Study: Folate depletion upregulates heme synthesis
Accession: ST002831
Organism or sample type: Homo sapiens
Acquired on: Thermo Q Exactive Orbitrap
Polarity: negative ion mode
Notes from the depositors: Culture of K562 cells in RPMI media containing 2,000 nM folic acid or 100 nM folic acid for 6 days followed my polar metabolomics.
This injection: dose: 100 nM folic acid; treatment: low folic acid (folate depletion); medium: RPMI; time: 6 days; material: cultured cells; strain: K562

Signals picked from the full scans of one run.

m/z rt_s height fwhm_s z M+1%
339.074 550 4.7e5 9 1 17
297.073 550 2.7e5 9 1 15
239.019 550 2.0e5 12 - -
830.156 550 2.0e5 9 - -
808.174 550 1.9e5 9 - -
121.041 550 1.6e5 17 - -
338.078 550 1.3e5 8 - -
481.164 550 1.2e5 6 - -
200.020 550 1.2e5 11 - -
259.057 550 1.1e5 11 - -
344.062 550 1.1e5 29 - -
662.604 550 1.0e5 9 - -
475.147 550 9.4e4 7 - -
339.057 550 9.3e4 26 - -
361.069 550 7.8e4 7 - -
320.062 551 2.2e5 12 - -
364.052 552 6.3e5 14 - -
109.041 552 5.8e5 13 - -
146.059 552 5.6e5 13 - -
201.019 552 4.4e5 13 - -
282.025 552 3.8e5 9 - -
125.035 552 3.3e5 13 - -
316.067 552 3.1e5 10 1 18
494.045 552 2.0e5 8 1 14
329.078 552 1.4e5 9 1 20
183.018 552 1.3e5 11 - -
188.020 552 1.0e5 24 - -
168.015 552 9.7e4 13 - -
299.041 552 8.7e4 13 - -
342.047 552 7.8e4 14 - -
185.112 552 7.7e4 34 - -
354.056 553 5.2e5 9 1 12
374.054 553 2.3e5 13 - -
101.072 554 2.3e5 15 - -
145.055 554 2.2e5 11 - -
871.100 554 1.9e5 9 - -
145.071 554 1.4e5 11 - -
70.030 556 5.9e5 9 - -
114.015 556 5.0e5 9 - -
214.048 556 4.7e5 13 - -
849.119 556 3.1e5 13 1 42
113.987 556 1.6e5 15 - -
199.170 556 1.5e5 136 - -
186.033 556 1.1e5 13 - -
590.080 556 1.1e5 13 - -
114.026 556 9.5e4 15 - -
329.031 556 8.0e4 6 - -
186.011 558 6.3e5 13 - -
190.036 558 6.1e5 13 - -
114.023 558 5.1e5 11 - -
333.001 558 4.7e5 11 1 16
85.017 558 4.5e5 13 - -
186.015 558 4.0e5 13 - -
115.017 558 3.4e5 15 - -
597.975 558 3.4e5 11 1 18
330.027 558 2.8e5 13 - -
114.025 558 2.6e5 13 - -
102.020 558 2.1e5 15 - -
283.057 558 1.9e5 15 1 5
185.937 558 1.9e5 13 - -
114.052 558 1.7e5 13 - -
186.021 558 1.6e5 9 - -
170.046 558 1.4e5 17 - -
268.046 558 1.4e5 16 - -
74.025 558 1.2e5 15 - -
812.988 558 1.1e5 9 - -
140.035 558 1.1e5 19 - -
185.987 558 1.1e5 13 - -
139.999 558 1.1e5 11 - -
370.020 558 9.5e4 10 - -
323.013 558 9.3e4 10 - -
416.979 558 7.5e4 6 - -
245.971 560 3.7e5 13 - -
603.992 560 3.5e5 12 - -
581.997 560 2.0e5 9 1 32
541.994 560 1.2e5 10 1 34
241.962 560 9.8e4 13 - -
98.025 561 6.9e5 15 - -
207.986 561 6.3e5 17 - -
116.024 561 5.8e5 15 - -
187.001 561 4.8e5 13 - -
113.012 561 4.8e5 13 - -
115.999 561 1.3e5 13 - -
126.003 561 1.2e5 11 - -
806.972 561 1.2e5 11 - -
471.105 561 1.2e5 11 - -
311.019 561 1.2e5 10 - -
136.001 561 1.1e5 9 - -
216.015 561 1.0e5 15 - -
535.977 561 8.2e4 11 - -
419.058 561 7.8e4 5 - -
95.025 561 7.6e4 13 - -
410.973 562 1.7e5 11 - -
114.016 563 4.7e5 11 - -
292.067 563 3.6e5 14 1 9
355.042 563 2.2e5 14 1 18
153.028 563 2.2e5 9 - -
186.018 563 1.7e5 15 - -
340.040 563 1.2e5 9 - -
188.056 563 1.2e5 15 - -
